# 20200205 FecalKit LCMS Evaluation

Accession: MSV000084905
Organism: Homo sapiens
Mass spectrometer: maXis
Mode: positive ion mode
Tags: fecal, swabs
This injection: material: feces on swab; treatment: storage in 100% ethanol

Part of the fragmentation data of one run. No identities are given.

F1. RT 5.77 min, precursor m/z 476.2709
| m/z | RelativeIntensity |
| :--- | :--- |
| 136.9051 | 5 |
| 145.9742 | 4 |
| 194.9834 | 10 |
| 313.2649 | 19 |
| 314.2714 | 4 |
| 339.2777 | 12 |
| 413.3168 | 6 |
| 415.2216 | 8 |
| 433.2259 | 71 |
| 434.2295 | 12 |
| 473.3443 | 11 |
| 474.2762 | 4 |
| 474.3640 | 6 |
| 476.2705 | 100 |

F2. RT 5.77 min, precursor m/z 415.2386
| m/z | RelativeIntensity |
| :--- | :--- |
| 95.0548 | 1 |
| 123.0911 | 2 |
| 130.0618 | 2 |
| 272.1989 | 1 |
| 301.2390 | 5 |
| 302.2419 | 2 |
| 313.2046 | 6 |
| 314.1991 | 2 |
| 338.2078 | 1 |
| 397.3067 | 2 |
| 399.3159 | 2 |
| 413.2892 | 2 |
| 413.3441 | 6 |
| 415.2395 | 100 |

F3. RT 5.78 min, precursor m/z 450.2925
| m/z | RelativeIntensity |
| :--- | :--- |
| 81.0382 | 4 |
| 85.0696 | 4 |
| 142.0052 | 4 |
| 154.9881 | 7 |
| 278.2726 | 22 |
| 279.2742 | 6 |
| 282.2639 | 15 |
| 296.2840 | 14 |
| 313.2629 | 100 |
| 393.2324 | 4 |
| 432.2812 | 8 |
| 433.2888 | 5 |
| 436.2762 | 16 |
| 450.2934 | 72 |

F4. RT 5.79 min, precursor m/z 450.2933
| m/z | RelativeIntensity |
| :--- | :--- |
| 95.0557 | 7 |
| 142.0012 | 7 |
| 154.9902 | 6 |
| 216.0452 | 5 |
| 278.2718 | 40 |
| 279.2714 | 11 |
| 282.2675 | 19 |
| 296.2878 | 14 |
| 313.2627 | 97 |
| 393.2322 | 14 |
| 432.2818 | 9 |
| 433.2902 | 6 |
| 436.2780 | 24 |
| 450.2944 | 100 |

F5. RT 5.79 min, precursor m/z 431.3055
| m/z | RelativeIntensity |
| :--- | :--- |
| 95.0529 | 6 |
| 106.0212 | 36 |
| 107.0576 | 10 |
| 145.0382 | 22 |
| 163.0501 | 16 |
| 205.1033 | 10 |
| 251.2227 | 13 |
| 280.2481 | 9 |
| 298.2591 | 14 |
| 326.2578 | 100 |
| 327.2728 | 10 |
| 413.2967 | 49 |
| 414.3024 | 18 |
| 429.3408 | 7 |

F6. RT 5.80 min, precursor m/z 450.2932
| m/z | RelativeIntensity |
| :--- | :--- |
| 136.9039 | 6 |
| 142.0015 | 6 |
| 239.2187 | 6 |
| 278.2726 | 49 |
| 279.2778 | 10 |
| 282.2636 | 20 |
| 296.2844 | 10 |
| 313.2629 | 90 |
| 376.2553 | 7 |
| 393.2388 | 7 |
| 432.2794 | 18 |
| 436.2762 | 13 |
| 448.3539 | 6 |
| 450.2925 | 100 |

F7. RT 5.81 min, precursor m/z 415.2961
| m/z | RelativeIntensity |
| :--- | :--- |
| 81.0389 | 2 |
| 115.0098 | 11 |
| 116.0437 | 2 |
| 119.0576 | 2 |
| 121.0739 | 2 |
| 147.0927 | 2 |
| 284.2356 | 2 |
| 301.2391 | 10 |
| 313.2072 | 5 |
| 355.2130 | 3 |
| 397.3022 | 2 |
| 399.3184 | 4 |
| 413.3631 | 4 |
| 415.2969 | 100 |

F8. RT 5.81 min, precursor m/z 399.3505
| m/z | RelativeIntensity |
| :--- | :--- |
| 118.0235 | 4 |
| 119.0272 | 3 |
| 240.2549 | 6 |
| 296.2818 | 100 |
| 297.2871 | 30 |
| 399.3500 | 12 |

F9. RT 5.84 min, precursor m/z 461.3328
| m/z | RelativeIntensity |
| :--- | :--- |
| 84.9967 | 1 |
| 95.0552 | 1 |
| 119.0596 | 1 |
| 123.0283 | 1 |
| 141.0419 | 19 |
| 142.0434 | 1 |
| 151.0514 | 1 |
| 191.0882 | 1 |
| 424.3481 | 1 |
| 428.3000 | 1 |
| 443.3239 | 1 |
| 446.4055 | 1 |
| 459.3207 | 4 |
| 461.3326 | 100 |

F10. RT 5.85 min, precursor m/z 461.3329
| m/z | RelativeIntensity |
| :--- | :--- |
| 109.0776 | 1 |
| 123.0284 | 1 |
| 141.0417 | 20 |
| 142.0454 | 1 |
| 298.2672 | 1 |
| 424.3491 | 1 |
| 441.3311 | 1 |
| 443.3183 | 1 |
| 444.3245 | 1 |
| 445.3281 | 1 |
| 446.4062 | 1 |
| 459.3138 | 2 |
| 459.3487 | 1 |
| 461.3334 | 100 |

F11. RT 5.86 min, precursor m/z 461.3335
| m/z | RelativeIntensity |
| :--- | :--- |
| 95.0557 | 1 |
| 133.0755 | 1 |
| 141.0412 | 23 |
| 142.0443 | 3 |
| 181.0747 | 1 |
| 187.1312 | 1 |
| 442.3828 | 1 |
| 445.3216 | 1 |
| 446.4020 | 1 |
| 459.3146 | 2 |
| 461.3335 | 100 |

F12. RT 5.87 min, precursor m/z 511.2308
| m/z | RelativeIntensity |
| :--- | :--- |
| 142.0030 | 17 |
| 352.3117 | 5 |
| 378.1752 | 4 |
| 379.1830 | 8 |
| 392.1960 | 3 |
| 393.1956 | 7 |
| 394.2036 | 3 |
| 407.2165 | 5 |
| 437.1906 | 3 |
| 438.1973 | 4 |
| 451.2069 | 4 |
| 452.2151 | 17 |
| 453.2133 | 3 |
| 511.2308 | 100 |

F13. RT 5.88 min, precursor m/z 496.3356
| m/z | RelativeIntensity |
| :--- | :--- |
| 86.0650 | 5 |
| 104.0784 | 25 |
| 124.9740 | 5 |
| 184.0532 | 58 |
| 185.0564 | 4 |
| 478.3230 | 5 |
| 479.3270 | 2 |
| 496.3366 | 100 |

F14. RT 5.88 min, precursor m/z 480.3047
| m/z | RelativeIntensity |
| :--- | :--- |
| 81.0368 | 3 |
| 83.0555 | 4 |
| 154.9901 | 4 |
| 216.0440 | 5 |
| 308.2839 | 15 |
| 309.2868 | 4 |
| 339.2803 | 100 |
| 340.2833 | 26 |
| 341.2887 | 5 |
| 419.2534 | 11 |
| 462.2934 | 18 |
| 463.2933 | 4 |
| 480.3042 | 51 |

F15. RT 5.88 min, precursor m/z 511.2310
| m/z | RelativeIntensity |
| :--- | :--- |
| 142.0023 | 21 |
| 352.3097 | 2 |
| 378.1748 | 3 |
| 379.1801 | 4 |
| 380.1816 | 3 |
| 393.1967 | 10 |
| 394.2053 | 3 |
| 407.2175 | 3 |
| 437.1963 | 4 |
| 438.2015 | 3 |
| 451.2067 | 5 |
| 452.2151 | 14 |
| 453.2178 | 2 |
| 511.2319 | 100 |

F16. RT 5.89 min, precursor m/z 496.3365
| m/z | RelativeIntensity |
| :--- | :--- |
| 86.0650 | 4 |
| 104.0786 | 23 |
| 105.0818 | 2 |
| 124.9737 | 6 |
| 184.0531 | 57 |
| 185.0564 | 3 |
| 258.0940 | 2 |
| 313.2612 | 2 |
| 478.3257 | 5 |
| 479.3295 | 2 |
| 496.3363 | 100 |

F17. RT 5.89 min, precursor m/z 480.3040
| m/z | RelativeIntensity |
| :--- | :--- |
| 135.0911 | 4 |
| 154.9880 | 3 |
| 165.0699 | 4 |
| 172.9996 | 4 |
| 308.2815 | 17 |
| 309.2877 | 3 |
| 339.2796 | 100 |
| 340.2834 | 27 |
| 341.2904 | 4 |
| 419.2476 | 10 |
| 443.3421 | 4 |
| 462.2910 | 20 |
| 463.2975 | 5 |
| 480.3045 | 62 |

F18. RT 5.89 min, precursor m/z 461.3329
| m/z | RelativeIntensity |
| :--- | :--- |
| 81.0386 | 1 |
| 95.0594 | 1 |
| 97.0327 | 1 |
| 131.0657 | 1 |
| 141.0414 | 20 |
| 142.0441 | 3 |
| 165.0693 | 1 |
| 431.2435 | 1 |
| 459.3084 | 1 |
| 459.3487 | 1 |
| 459.3798 | 1 |
| 461.3330 | 100 |

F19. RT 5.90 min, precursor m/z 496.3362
| m/z | RelativeIntensity |
| :--- | :--- |
| 86.0660 | 3 |
| 104.0785 | 25 |
| 124.9737 | 6 |
| 184.0536 | 52 |
| 185.0558 | 4 |
| 313.2601 | 2 |
| 478.3250 | 6 |
| 496.3364 | 100 |

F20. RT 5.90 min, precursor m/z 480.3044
| m/z | RelativeIntensity |
| :--- | :--- |
| 95.0553 | 3 |
| 154.9864 | 4 |
| 216.0445 | 5 |
| 308.2820 | 12 |
| 309.2847 | 4 |
| 339.2792 | 100 |
| 340.2824 | 25 |
| 419.2483 | 4 |
| 462.2920 | 25 |
| 463.2974 | 5 |
| 480.3051 | 43 |

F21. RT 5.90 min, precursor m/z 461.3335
| m/z | RelativeIntensity |
| :--- | :--- |
| 81.0375 | 1 |
| 95.0562 | 1 |
| 119.0591 | 1 |
| 141.0416 | 23 |
| 142.0434 | 2 |
| 145.0797 | 1 |
| 165.0712 | 1 |
| 443.3246 | 1 |
| 444.3226 | 1 |
| 459.3236 | 1 |
| 461.3323 | 100 |

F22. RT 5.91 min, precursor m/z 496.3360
| m/z | RelativeIntensity |
| :--- | :--- |
| 86.0652 | 3 |
| 104.0784 | 26 |
| 105.0829 | 2 |
| 124.9745 | 7 |
| 184.0535 | 59 |
| 185.0562 | 4 |
| 313.2617 | 2 |
| 478.3245 | 6 |
| 479.3309 | 2 |
| 496.3367 | 100 |

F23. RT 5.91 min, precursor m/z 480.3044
| m/z | RelativeIntensity |
| :--- | :--- |
| 81.0393 | 3 |
| 83.0546 | 4 |
| 154.9951 | 4 |
| 165.0683 | 4 |
| 216.0470 | 4 |
| 308.2849 | 13 |
| 339.2792 | 100 |
| 340.2832 | 29 |
| 341.2878 | 3 |
| 419.2549 | 8 |
| 443.3415 | 4 |
| 462.2907 | 22 |
| 463.2966 | 7 |
| 480.3067 | 48 |

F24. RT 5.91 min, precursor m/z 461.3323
| m/z | RelativeIntensity |
| :--- | :--- |
| 95.0326 | 1 |
| 95.0549 | 2 |
| 123.0270 | 2 |
| 124.0315 | 1 |
| 125.0709 | 1 |
| 141.0419 | 21 |
| 142.0435 | 2 |
| 161.1121 | 1 |
| 166.0680 | 1 |
| 205.1083 | 1 |
| 431.2419 | 1 |
| 445.3359 | 1 |
| 459.3323 | 1 |
| 461.3320 | 100 |

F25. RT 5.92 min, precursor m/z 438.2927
| m/z | RelativeIntensity |
| :--- | :--- |
| 154.9862 | 6 |
| 158.0595 | 21 |
| 160.0742 | 24 |
| 266.2730 | 27 |
| 267.2752 | 8 |
| 284.2808 | 11 |
| 306.1698 | 6 |
| 307.1716 | 6 |
| 347.1765 | 5 |
| 375.2413 | 7 |
| 420.2815 | 13 |
| 436.2704 | 11 |
| 436.3195 | 10 |
| 438.2927 | 100 |

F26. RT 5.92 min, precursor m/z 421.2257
| m/z | RelativeIntensity |
| :--- | :--- |
| 146.9577 | 6 |
| 221.0389 | 6 |
| 321.1302 | 5 |
| 403.3654 | 3 |
| 418.2687 | 3 |
| 419.2717 | 100 |
| 421.2247 | 69 |

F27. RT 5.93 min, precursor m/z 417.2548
| m/z | RelativeIntensity |
| :--- | :--- |
| 116.0433 | 1 |
| 123.0949 | 2 |
| 177.0711 | 2 |
| 313.2011 | 2 |
| 317.2345 | 2 |
| 357.2294 | 9 |
| 358.2324 | 2 |
| 359.2451 | 1 |
| 399.3171 | 1 |
| 399.3521 | 2 |
| 415.2386 | 30 |
| 415.2952 | 3 |
| 415.3509 | 2 |
| 417.2555 | 100 |

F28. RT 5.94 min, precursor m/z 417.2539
| m/z | RelativeIntensity |
| :--- | :--- |
| 149.0630 | 2 |
| 302.2397 | 1 |
| 313.2061 | 2 |
| 317.2387 | 2 |
| 331.2063 | 1 |
| 357.2323 | 14 |
| 357.2827 | 2 |
| 358.2326 | 2 |
| 359.2415 | 1 |
| 397.3428 | 2 |
| 399.3518 | 1 |
| 415.2391 | 42 |
| 415.3090 | 2 |
| 417.2553 | 100 |

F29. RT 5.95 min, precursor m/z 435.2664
| m/z | RelativeIntensity |
| :--- | :--- |
| 112.0494 | 11 |
| 114.0648 | 17 |
| 124.9960 | 10 |
| 158.0592 | 100 |
| 160.0749 | 85 |
| 182.0354 | 19 |
| 266.2720 | 45 |
| 284.2814 | 20 |
| 347.1735 | 86 |
| 348.1777 | 13 |
| 417.2587 | 18 |
| 419.2673 | 10 |
| 433.3280 | 11 |
| 435.2636 | 28 |

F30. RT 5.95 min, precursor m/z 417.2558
| m/z | RelativeIntensity |
| :--- | :--- |
| 97.0713 | 1 |
| 121.0710 | 1 |
| 124.9993 | 1 |
| 231.2894 | 1 |
| 313.2035 | 2 |
| 315.2148 | 1 |
| 317.2360 | 1 |
| 357.2282 | 6 |
| 358.2414 | 2 |
| 359.2387 | 2 |
| 397.3011 | 1 |
| 415.2399 | 24 |
| 415.3166 | 1 |
| 417.2556 | 100 |

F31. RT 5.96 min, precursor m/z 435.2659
| m/z | RelativeIntensity |
| :--- | :--- |
| 112.0479 | 9 |
| 114.0637 | 21 |
| 158.0585 | 100 |
| 159.0619 | 10 |
| 160.0755 | 54 |
| 182.0345 | 18 |
| 195.0429 | 13 |
| 266.1345 | 19 |
| 266.2682 | 10 |
| 307.1413 | 14 |
| 347.1726 | 34 |
| 348.1756 | 9 |
| 433.3375 | 15 |
| 435.2656 | 47 |

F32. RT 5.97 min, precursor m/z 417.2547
| m/z | RelativeIntensity |
| :--- | :--- |
| 161.1096 | 1 |
| 165.0659 | 1 |
| 197.0515 | 1 |
| 257.2052 | 1 |
| 315.2173 | 2 |
| 316.2145 | 1 |
| 357.2304 | 1 |
| 398.2350 | 1 |
| 399.3573 | 1 |
| 406.7807 | 1 |
| 415.2391 | 4 |
| 415.3260 | 1 |
| 417.2549 | 100 |

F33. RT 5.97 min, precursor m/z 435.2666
| m/z | RelativeIntensity |
| :--- | :--- |
| 112.0483 | 11 |
| 114.0647 | 24 |
| 158.0587 | 100 |
| 159.0645 | 12 |
| 160.0750 | 80 |
| 182.0376 | 18 |
| 195.0442 | 9 |
| 266.1326 | 10 |
| 266.2697 | 21 |
| 307.1411 | 39 |
| 371.2022 | 9 |
| 433.2435 | 15 |
| 433.3275 | 22 |
| 435.2656 | 52 |

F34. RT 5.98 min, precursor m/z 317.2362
| m/z | RelativeIntensity |
| :--- | :--- |
| 81.0006 | 14 |
| 81.0372 | 7 |
| 83.0535 | 6 |
| 95.0555 | 8 |
| 99.0514 | 7 |
| 268.2869 | 10 |
| 269.2888 | 6 |
| 280.2879 | 8 |
| 298.2988 | 100 |
| 299.3040 | 13 |
| 306.1822 | 10 |
| 315.1849 | 6 |
| 315.2396 | 6 |
| 317.2365 | 49 |

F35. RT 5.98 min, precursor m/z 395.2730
| m/z | RelativeIntensity |
| :--- | :--- |
| 81.0383 | 4 |
| 95.0562 | 6 |
| 99.0515 | 17 |
| 107.0584 | 5 |
| 109.0723 | 6 |
| 118.0222 | 9 |
| 122.0017 | 8 |
| 149.1112 | 5 |
| 153.1041 | 7 |
| 191.1632 | 6 |
| 203.1247 | 9 |
| 317.2365 | 100 |
| 318.2415 | 22 |
| 393.3411 | 14 |

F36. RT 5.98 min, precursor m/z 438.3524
| m/z | RelativeIntensity |
| :--- | :--- |
| 112.0477 | 4 |
| 114.0631 | 16 |
| 132.0766 | 5 |
| 141.0426 | 6 |
| 158.0587 | 41 |
| 160.0747 | 100 |
| 161.0780 | 9 |
| 162.0803 | 4 |
| 165.0663 | 5 |
| 266.2713 | 19 |
| 421.2800 | 3 |
| 436.2676 | 4 |
| 436.3332 | 23 |
| 438.3514 | 47 |

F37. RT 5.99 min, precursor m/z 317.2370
| m/z | RelativeIntensity |
| :--- | :--- |
| 81.0012 | 7 |
| 93.0402 | 7 |
| 99.0501 | 6 |
| 109.0731 | 4 |
| 119.0594 | 8 |
| 123.0562 | 5 |
| 128.0390 | 4 |
| 137.1071 | 7 |
| 203.1275 | 4 |
| 268.2868 | 6 |
| 298.2979 | 100 |
| 299.3026 | 23 |
| 315.2422 | 6 |
| 317.2392 | 52 |

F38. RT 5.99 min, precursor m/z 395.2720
| m/z | RelativeIntensity |
| :--- | :--- |
| 81.0005 | 6 |
| 81.0390 | 9 |
| 93.0394 | 9 |
| 95.0564 | 12 |
| 99.0513 | 9 |
| 107.0569 | 8 |
| 109.0732 | 5 |
| 118.0212 | 9 |
| 121.0742 | 10 |
| 122.0006 | 10 |
| 161.1108 | 5 |
| 317.2368 | 100 |
| 318.2425 | 13 |
| 393.3396 | 20 |

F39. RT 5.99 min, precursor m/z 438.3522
| m/z | RelativeIntensity |
| :--- | :--- |
| 86.0665 | 4 |
| 114.0639 | 37 |
| 132.0750 | 7 |
| 133.0768 | 6 |
| 158.0582 | 21 |
| 159.0621 | 6 |
| 160.0754 | 100 |
| 161.0783 | 14 |
| 266.2701 | 14 |
| 284.2850 | 5 |
| 299.2409 | 4 |
| 420.2760 | 8 |
| 436.3369 | 17 |
| 438.3517 | 38 |

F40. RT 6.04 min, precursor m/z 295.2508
| m/z | RelativeIntensity |
| :--- | :--- |
| 81.0385 | 27 |
| 87.0140 | 18 |
| 95.0554 | 29 |
| 109.0729 | 15 |
| 113.0318 | 13 |
| 119.0588 | 10 |
| 121.0745 | 13 |
| 135.0926 | 9 |
| 147.0901 | 14 |
| 161.1102 | 10 |
| 259.2266 | 14 |
| 277.1995 | 11 |
| 277.2375 | 12 |
| 295.2509 | 100 |

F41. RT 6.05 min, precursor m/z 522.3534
| m/z | RelativeIntensity |
| :--- | :--- |
| 86.0645 | 4 |
| 104.0785 | 29 |
| 124.9745 | 5 |
| 166.0404 | 2 |
| 184.0530 | 68 |
| 185.0576 | 5 |
| 339.2787 | 3 |
| 504.3422 | 5 |
| 522.3530 | 100 |

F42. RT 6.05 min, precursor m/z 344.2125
| m/z | RelativeIntensity |
| :--- | :--- |
| 81.0376 | 5 |
| 83.0542 | 3 |
| 84.0502 | 5 |
| 86.0653 | 16 |
| 95.0564 | 3 |
| 97.0708 | 4 |
| 98.0673 | 3 |
| 112.0478 | 4 |
| 135.0191 | 57 |
| 136.0237 | 3 |
| 137.1077 | 5 |
| 222.1690 | 7 |
| 325.2627 | 11 |
| 344.2128 | 100 |

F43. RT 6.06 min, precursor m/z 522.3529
| m/z | RelativeIntensity |
| :--- | :--- |
| 104.0787 | 26 |
| 124.9743 | 5 |
| 166.0404 | 2 |
| 184.0533 | 57 |
| 185.0554 | 4 |
| 339.2799 | 2 |
| 504.3408 | 5 |
| 522.3524 | 100 |

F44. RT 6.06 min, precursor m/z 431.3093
| m/z | RelativeIntensity |
| :--- | :--- |
| 121.0389 | 9 |
| 139.0506 | 23 |
| 149.1079 | 4 |
| 155.0635 | 6 |
| 157.0775 | 7 |
| 173.0751 | 4 |
| 209.1160 | 4 |
| 251.1668 | 14 |
| 252.1706 | 4 |
| 269.1774 | 23 |
| 287.1880 | 73 |
| 288.1902 | 12 |
| 429.3465 | 4 |
| 431.3104 | 100 |

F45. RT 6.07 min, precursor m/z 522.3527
| m/z | RelativeIntensity |
| :--- | :--- |
| 86.0651 | 3 |
| 104.0786 | 24 |
| 124.9738 | 5 |
| 184.0530 | 50 |
| 185.0557 | 3 |
| 504.3399 | 6 |
| 522.3533 | 100 |

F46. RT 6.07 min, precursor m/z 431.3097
| m/z | RelativeIntensity |
| :--- | :--- |
| 121.0385 | 11 |
| 139.0503 | 30 |
| 145.0772 | 9 |
| 149.0709 | 10 |
| 149.1108 | 10 |
| 157.0773 | 13 |
| 251.1652 | 26 |
| 252.1682 | 9 |
| 269.1748 | 51 |
| 270.1827 | 11 |
| 281.2152 | 9 |
| 287.1877 | 79 |
| 288.1923 | 17 |
| 431.3093 | 100 |

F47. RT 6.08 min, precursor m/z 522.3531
| m/z | RelativeIntensity |
| :--- | :--- |
| 86.0658 | 3 |
| 104.0784 | 22 |
| 124.9739 | 6 |
| 184.0532 | 55 |
| 185.0580 | 3 |
| 239.1143 | 2 |
| 439.3070 | 2 |
| 504.3414 | 4 |
| 520.3270 | 2 |
| 522.3539 | 100 |

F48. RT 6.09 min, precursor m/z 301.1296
| m/z | RelativeIntensity |
| :--- | :--- |
| 75.0108 | 4 |
| 80.0173 | 9 |
| 81.0014 | 3 |
| 83.0537 | 5 |
| 109.0728 | 3 |
| 191.0938 | 4 |
| 205.1042 | 4 |
| 219.1213 | 7 |
| 231.1185 | 5 |
| 240.2516 | 4 |
| 254.2695 | 11 |
| 299.2140 | 4 |
| 299.3401 | 11 |
| 301.1292 | 100 |

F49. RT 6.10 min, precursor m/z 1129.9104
| m/z | RelativeIntensity |
| :--- | :--- |
| 149.1088 | 5 |
| 163.1258 | 4 |
| 195.1190 | 5 |
| 209.1356 | 4 |
| 249.1691 | 4 |
| 263.1853 | 4 |
| 323.2621 | 7 |
| 341.2745 | 14 |
| 359.2855 | 100 |
| 360.2888 | 26 |
| 735.5946 | 6 |
| 753.6063 | 27 |
| 754.6101 | 15 |
| 755.6146 | 4 |

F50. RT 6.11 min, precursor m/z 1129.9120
| m/z | RelativeIntensity |
| :--- | :--- |
| 149.1092 | 5 |
| 163.1261 | 4 |
| 195.1186 | 6 |
| 249.1698 | 6 |
| 263.1862 | 5 |
| 323.2624 | 8 |
| 341.2743 | 15 |
| 359.2860 | 100 |
| 360.2892 | 32 |
| 735.5970 | 10 |
| 736.5997 | 5 |
| 753.6075 | 33 |
| 754.6113 | 20 |
| 755.6152 | 6 |

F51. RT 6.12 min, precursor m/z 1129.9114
| m/z | RelativeIntensity |
| :--- | :--- |
| 149.1092 | 5 |
| 163.1259 | 5 |
| 195.1187 | 7 |
| 249.1693 | 6 |
| 263.1860 | 5 |
| 323.2622 | 8 |
| 341.2738 | 15 |
| 359.2859 | 100 |
| 360.2889 | 34 |
| 735.5969 | 10 |
| 736.5998 | 5 |
| 753.6072 | 33 |
| 754.6111 | 21 |
| 755.6152 | 6 |

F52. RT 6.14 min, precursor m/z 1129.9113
| m/z | RelativeIntensity |
| :--- | :--- |
| 149.1091 | 4 |
| 163.1263 | 4 |
| 195.1189 | 5 |
| 249.1695 | 4 |
| 263.1859 | 4 |
| 323.2621 | 6 |
| 341.2740 | 13 |
| 359.2859 | 100 |
| 360.2891 | 27 |
| 735.5958 | 11 |
| 736.5994 | 6 |
| 753.6071 | 40 |
| 754.6103 | 23 |
| 755.6141 | 6 |

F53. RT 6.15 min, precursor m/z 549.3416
| m/z | RelativeIntensity |
| :--- | :--- |
| 180.0814 | 10 |
| 199.1040 | 4 |
| 229.1530 | 10 |
| 257.1503 | 100 |
| 258.1537 | 22 |
| 549.3441 | 9 |

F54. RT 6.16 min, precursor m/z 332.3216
| m/z | RelativeIntensity |
| :--- | :--- |
| 117.0416 | 4 |
| 119.0590 | 88 |
| 120.0625 | 8 |
| 212.2204 | 15 |
| 330.3256 | 3 |
| 332.3214 | 100 |

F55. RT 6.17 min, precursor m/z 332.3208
| m/z | RelativeIntensity |
| :--- | :--- |
| 91.0237 | 4 |
| 117.0452 | 5 |
| 119.0591 | 79 |
| 120.0621 | 8 |
| 212.2194 | 19 |
| 213.2251 | 3 |
| 214.2329 | 3 |
| 330.3261 | 3 |
| 332.3214 | 100 |

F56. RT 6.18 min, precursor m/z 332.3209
| m/z | RelativeIntensity |
| :--- | :--- |
| 91.0238 | 3 |
| 117.0423 | 5 |
| 119.0588 | 78 |
| 120.0615 | 6 |
| 212.2185 | 14 |
| 213.2242 | 2 |
| 312.3157 | 2 |
| 330.3235 | 2 |
| 332.3214 | 100 |

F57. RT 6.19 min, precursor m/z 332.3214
| m/z | RelativeIntensity |
| :--- | :--- |
| 91.0236 | 3 |
| 117.0440 | 5 |
| 119.0586 | 83 |
| 120.0626 | 8 |
| 212.2199 | 13 |
| 312.3132 | 3 |
| 330.3247 | 4 |
| 332.3206 | 100 |

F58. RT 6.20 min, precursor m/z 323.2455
| m/z | RelativeIntensity |
| :--- | :--- |
| 81.0373 | 35 |
| 109.0736 | 71 |
| 111.0893 | 66 |
| 117.0289 | 43 |
| 121.0750 | 41 |
| 123.0904 | 30 |
| 135.0918 | 32 |
| 191.1615 | 40 |
| 193.1754 | 54 |
| 195.1183 | 39 |
| 209.1357 | 30 |
| 287.2248 | 39 |
| 305.2367 | 100 |
| 323.2441 | 96 |

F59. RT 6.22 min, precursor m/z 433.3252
| m/z | RelativeIntensity |
| :--- | :--- |
| 147.0925 | 5 |
| 157.0805 | 7 |
| 161.1095 | 34 |
| 162.1126 | 6 |
| 223.0406 | 11 |
| 253.1764 | 8 |
| 255.1960 | 23 |
| 271.1882 | 12 |
| 273.2081 | 43 |
| 289.2019 | 64 |
| 290.2069 | 14 |
| 415.3203 | 15 |
| 431.3168 | 9 |
| 433.3271 | 100 |

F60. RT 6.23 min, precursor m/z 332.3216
| m/z | RelativeIntensity |
| :--- | :--- |
| 119.0587 | 81 |
| 120.0618 | 9 |
| 212.2194 | 12 |
| 214.2336 | 3 |
| 240.2543 | 3 |
| 312.3144 | 4 |
| 330.3242 | 8 |
| 332.3208 | 100 |

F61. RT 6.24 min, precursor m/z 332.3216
| m/z | RelativeIntensity |
| :--- | :--- |
| 91.0239 | 7 |
| 117.0425 | 4 |
| 119.0590 | 84 |
| 120.0625 | 6 |
| 212.2193 | 17 |
| 214.2361 | 3 |
| 240.2525 | 5 |
| 312.3146 | 4 |
| 313.3172 | 3 |
| 330.3270 | 8 |
| 332.3212 | 100 |

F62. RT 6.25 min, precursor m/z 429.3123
| m/z | RelativeIntensity |
| :--- | :--- |
| 115.0118 | 3 |
| 149.0760 | 7 |
| 151.0518 | 49 |
| 152.0518 | 3 |
| 174.0887 | 3 |
| 177.0685 | 8 |
| 191.0873 | 17 |
| 205.1061 | 6 |
| 279.1403 | 3 |
| 363.3062 | 3 |
| 393.2299 | 3 |
| 411.3115 | 3 |
| 413.3381 | 5 |
| 429.3136 | 100 |

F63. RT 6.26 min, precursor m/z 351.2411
| m/z | RelativeIntensity |
| :--- | :--- |
| 109.0735 | 1 |
| 114.0385 | 1 |
| 137.1048 | 1 |
| 149.1088 | 1 |
| 163.1258 | 1 |
| 182.1047 | 1 |
| 243.1954 | 1 |
| 261.2081 | 1 |
| 262.2070 | 1 |
| 331.3088 | 1 |
| 335.2513 | 1 |
| 349.2628 | 1 |
| 349.3108 | 1 |
| 351.2415 | 100 |

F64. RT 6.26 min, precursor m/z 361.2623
| m/z | RelativeIntensity |
| :--- | :--- |
| 81.0387 | 2 |
| 121.0738 | 3 |
| 135.0555 | 1 |
| 135.0929 | 2 |
| 149.1108 | 3 |
| 178.1482 | 2 |
| 203.1144 | 2 |
| 205.1037 | 2 |
| 224.9982 | 2 |
| 231.1954 | 2 |
| 341.2779 | 2 |
| 343.2581 | 2 |
| 359.2458 | 9 |
| 361.2642 | 100 |

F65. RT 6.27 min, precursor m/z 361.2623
| m/z | RelativeIntensity |
| :--- | :--- |
| 81.0379 | 2 |
| 98.9468 | 1 |
| 123.0896 | 1 |
| 130.9789 | 2 |
| 133.0397 | 1 |
| 149.0021 | 1 |
| 159.0956 | 2 |
| 175.0903 | 1 |
| 196.0901 | 1 |
| 224.9989 | 1 |
| 321.1996 | 1 |
| 343.2554 | 3 |
| 359.2447 | 13 |
| 361.2626 | 100 |

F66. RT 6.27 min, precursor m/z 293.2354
| m/z | RelativeIntensity |
| :--- | :--- |
| 79.0226 | 3 |
| 81.0391 | 6 |
| 87.0135 | 8 |
| 93.0389 | 3 |
| 95.0190 | 15 |
| 95.0558 | 7 |
| 113.0320 | 96 |
| 114.0374 | 6 |
| 133.0769 | 3 |
| 251.1152 | 3 |
| 293.2362 | 100 |

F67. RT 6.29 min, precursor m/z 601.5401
| m/z | RelativeIntensity |
| :--- | :--- |
| 135.0917 | 4 |
| 149.1091 | 4 |
| 153.1049 | 4 |
| 167.1216 | 3 |
| 247.2267 | 11 |
| 265.2383 | 23 |
| 266.2432 | 5 |
| 283.2505 | 100 |
| 284.2545 | 21 |

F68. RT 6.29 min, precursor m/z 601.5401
| m/z | RelativeIntensity |
| :--- | :--- |
| 135.0921 | 5 |
| 139.0873 | 4 |
| 149.1091 | 5 |
| 153.1046 | 3 |
| 163.1264 | 4 |
| 167.1223 | 4 |
| 177.1433 | 3 |
| 247.2271 | 14 |
| 265.2390 | 27 |
| 266.2418 | 6 |
| 283.2509 | 100 |
| 284.2545 | 23 |

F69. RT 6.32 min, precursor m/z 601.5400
| m/z | RelativeIntensity |
| :--- | :--- |
| 135.0919 | 3 |
| 149.1094 | 3 |
| 153.1042 | 3 |
| 163.1263 | 4 |
| 247.2270 | 12 |
| 265.2387 | 23 |
| 266.2423 | 4 |
| 283.2506 | 100 |
| 284.2543 | 21 |

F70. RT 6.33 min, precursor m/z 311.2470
| m/z | RelativeIntensity |
| :--- | :--- |
| 81.0383 | 74 |
| 83.0536 | 25 |
| 93.0398 | 8 |
| 95.0559 | 100 |
| 97.0729 | 20 |
| 109.0739 | 55 |
| 121.0752 | 38 |
| 123.0906 | 31 |
| 135.0935 | 29 |
| 137.1093 | 12 |
| 149.1085 | 13 |
| 151.1249 | 9 |
| 233.2116 | 21 |
| 251.2217 | 17 |

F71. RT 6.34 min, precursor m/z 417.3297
| m/z | RelativeIntensity |
| :--- | :--- |
| 97.0713 | 4 |
| 109.0721 | 4 |
| 137.0347 | 67 |
| 138.0392 | 4 |
| 163.0520 | 4 |
| 177.0707 | 7 |
| 189.0733 | 3 |
| 191.0864 | 4 |
| 203.0894 | 3 |
| 207.0830 | 12 |
| 217.1032 | 4 |
| 399.3203 | 5 |
| 417.3300 | 100 |

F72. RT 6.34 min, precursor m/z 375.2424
| m/z | RelativeIntensity |
| :--- | :--- |
| 85.0384 | 2 |
| 86.0649 | 3 |
| 135.0933 | 4 |
| 158.0771 | 3 |
| 196.0903 | 2 |
| 237.1338 | 2 |
| 283.2494 | 2 |
| 310.1607 | 2 |
| 313.3201 | 2 |
| 314.2406 | 2 |
| 315.2096 | 2 |
| 373.1586 | 3 |
| 373.3081 | 6 |
| 375.2425 | 100 |

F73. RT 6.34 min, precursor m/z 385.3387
| m/z | RelativeIntensity |
| :--- | :--- |
| 81.0373 | 10 |
| 95.0552 | 19 |
| 109.0716 | 10 |
| 135.0917 | 12 |
| 147.0948 | 11 |
| 161.1101 | 17 |
| 189.1439 | 13 |
| 203.1588 | 14 |
| 215.1619 | 22 |
| 257.2144 | 9 |
| 269.2889 | 10 |
| 367.3286 | 23 |
| 383.3375 | 29 |
| 385.3397 | 100 |

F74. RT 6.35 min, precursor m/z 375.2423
| m/z | RelativeIntensity |
| :--- | :--- |
| 82.9782 | 2 |
| 168.0915 | 1 |
| 217.1799 | 1 |
| 271.1425 | 1 |
| 283.2470 | 1 |
| 313.3157 | 1 |
| 315.2206 | 2 |
| 334.3010 | 2 |
| 338.2923 | 1 |
| 355.2811 | 1 |
| 365.1362 | 1 |
| 373.2240 | 2 |
| 373.3177 | 1 |
| 375.2420 | 100 |

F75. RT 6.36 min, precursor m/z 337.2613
| m/z | RelativeIntensity |
| :--- | :--- |
| 81.0389 | 1 |
| 95.0179 | 1 |
| 123.0948 | 1 |
| 188.1013 | 1 |
| 254.2717 | 1 |
| 257.2085 | 1 |
| 268.2883 | 7 |
| 269.2836 | 1 |
| 293.2835 | 1 |
| 317.2336 | 1 |
| 335.2075 | 1 |
| 335.2520 | 2 |
| 335.2927 | 1 |
| 337.2615 | 100 |

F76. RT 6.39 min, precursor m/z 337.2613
| m/z | RelativeIntensity |
| :--- | :--- |
| 81.0371 | 3 |
| 87.0150 | 2 |
| 95.0564 | 4 |
| 113.0319 | 4 |
| 135.0932 | 2 |
| 145.0793 | 2 |
| 149.1077 | 2 |
| 186.1089 | 2 |
| 219.1957 | 2 |
| 254.2712 | 2 |
| 268.2850 | 28 |
| 269.2881 | 5 |
| 335.2528 | 3 |
| 337.2620 | 100 |

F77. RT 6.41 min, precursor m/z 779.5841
| m/z | RelativeIntensity |
| :--- | :--- |
| 359.2472 | 100 |
| 360.2498 | 23 |
| 361.2549 | 3 |
| 443.3080 | 58 |
| 444.3112 | 16 |

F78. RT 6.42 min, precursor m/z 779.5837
| m/z | RelativeIntensity |
| :--- | :--- |
| 359.2466 | 100 |
| 360.2500 | 24 |
| 361.2534 | 3 |
| 443.3079 | 60 |
| 444.3105 | 17 |

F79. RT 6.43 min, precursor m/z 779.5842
| m/z | RelativeIntensity |
| :--- | :--- |
| 359.2464 | 100 |
| 360.2509 | 19 |
| 443.3071 | 42 |
| 444.3111 | 13 |

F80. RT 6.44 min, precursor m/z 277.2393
| m/z | RelativeIntensity |
| :--- | :--- |
| 81.0008 | 20 |
| 83.0534 | 23 |
| 91.0279 | 12 |
| 93.0389 | 16 |
| 105.0384 | 10 |
| 109.0749 | 37 |
| 119.0576 | 11 |
| 123.0906 | 13 |
| 133.0756 | 22 |
| 135.0966 | 15 |
| 147.0924 | 16 |
| 195.1557 | 11 |
| 259.2256 | 26 |
| 277.2397 | 100 |

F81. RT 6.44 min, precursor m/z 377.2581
| m/z | RelativeIntensity |
| :--- | :--- |
| 84.0583 | 2 |
| 105.0445 | 2 |
| 112.0599 | 2 |
| 119.0560 | 2 |
| 123.0920 | 2 |
| 136.0509 | 2 |
| 167.0943 | 2 |
| 168.0407 | 2 |
| 293.2801 | 2 |
| 301.2371 | 2 |
| 303.2535 | 2 |
| 337.1945 | 3 |
| 375.2419 | 2 |
| 377.2594 | 100 |

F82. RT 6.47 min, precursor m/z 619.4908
| m/z | RelativeIntensity |
| :--- | :--- |
| 321.2297 | 100 |
| 322.2327 | 19 |

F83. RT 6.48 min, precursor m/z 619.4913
| m/z | RelativeIntensity |
| :--- | :--- |
| 321.2292 | 100 |
| 322.2323 | 19 |

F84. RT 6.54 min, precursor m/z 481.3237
| m/z | RelativeIntensity |
| :--- | :--- |
| 140.0435 | 2 |
| 154.9878 | 4 |
| 162.0788 | 2 |
| 165.0698 | 12 |
| 183.0964 | 2 |
| 317.2321 | 4 |
| 341.3058 | 2 |
| 360.3014 | 2 |
| 363.2829 | 2 |
| 387.2824 | 3 |
| 445.3440 | 2 |
| 465.3556 | 2 |
| 479.3489 | 3 |
| 481.3250 | 100 |

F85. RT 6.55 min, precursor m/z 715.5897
| m/z | RelativeIntensity |
| :--- | :--- |
| 151.1255 | 10 |
| 287.2581 | 11 |
| 323.2822 | 39 |
| 324.2864 | 14 |
| 338.3054 | 17 |
| 339.2572 | 12 |
| 345.1942 | 28 |
| 357.2711 | 45 |
| 363.2786 | 18 |
| 373.2267 | 12 |
| 377.2567 | 100 |
| 378.2602 | 34 |
| 395.2652 | 23 |
| 712.5711 | 11 |

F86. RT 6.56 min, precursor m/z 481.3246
| m/z | RelativeIntensity |
| :--- | :--- |
| 109.0725 | 2 |
| 129.0311 | 2 |
| 154.9870 | 3 |
| 162.0691 | 2 |
| 165.0701 | 9 |
| 171.1026 | 3 |
| 317.2328 | 7 |
| 322.2537 | 2 |
| 341.2924 | 2 |
| 433.3624 | 2 |
| 479.2667 | 3 |
| 479.3385 | 4 |
| 479.4003 | 3 |
| 481.3259 | 100 |

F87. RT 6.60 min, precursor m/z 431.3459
| m/z | RelativeIntensity |
| :--- | :--- |
| 123.0545 | 2 |
| 151.0521 | 71 |
| 152.0555 | 7 |
| 177.0709 | 4 |
| 191.0874 | 5 |
| 203.0880 | 4 |
| 205.1048 | 4 |
| 217.1051 | 5 |
| 221.1013 | 8 |
| 231.1212 | 4 |
| 413.3348 | 8 |
| 414.3393 | 3 |
| 431.3462 | 100 |

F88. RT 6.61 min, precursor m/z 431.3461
| m/z | RelativeIntensity |
| :--- | :--- |
| 123.0545 | 4 |
| 151.0523 | 100 |
| 152.0553 | 9 |
| 177.0710 | 3 |
| 191.0878 | 7 |
| 203.0877 | 6 |
| 205.1029 | 4 |
| 217.1052 | 5 |
| 221.0999 | 9 |
| 231.1205 | 5 |
| 413.3350 | 7 |
| 431.3464 | 96 |

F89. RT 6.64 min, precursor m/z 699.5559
| m/z | RelativeIntensity |
| :--- | :--- |
| 189.1020 | 4 |
| 358.2536 | 15 |
| 358.7556 | 7 |
| 361.2625 | 100 |
| 362.2657 | 26 |
| 363.2690 | 3 |
| 527.4003 | 6 |
| 527.9023 | 5 |

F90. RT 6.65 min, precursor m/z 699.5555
| m/z | RelativeIntensity |
| :--- | :--- |
| 189.1022 | 4 |
| 358.2542 | 15 |
| 358.7566 | 7 |
| 361.2628 | 100 |
| 362.2661 | 26 |
| 527.4020 | 6 |
| 527.9035 | 5 |

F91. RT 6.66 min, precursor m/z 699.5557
| m/z | RelativeIntensity |
| :--- | :--- |
| 358.2540 | 10 |
| 358.7556 | 5 |
| 361.2630 | 100 |
| 362.2666 | 24 |
| 527.4018 | 5 |
| 527.9036 | 4 |
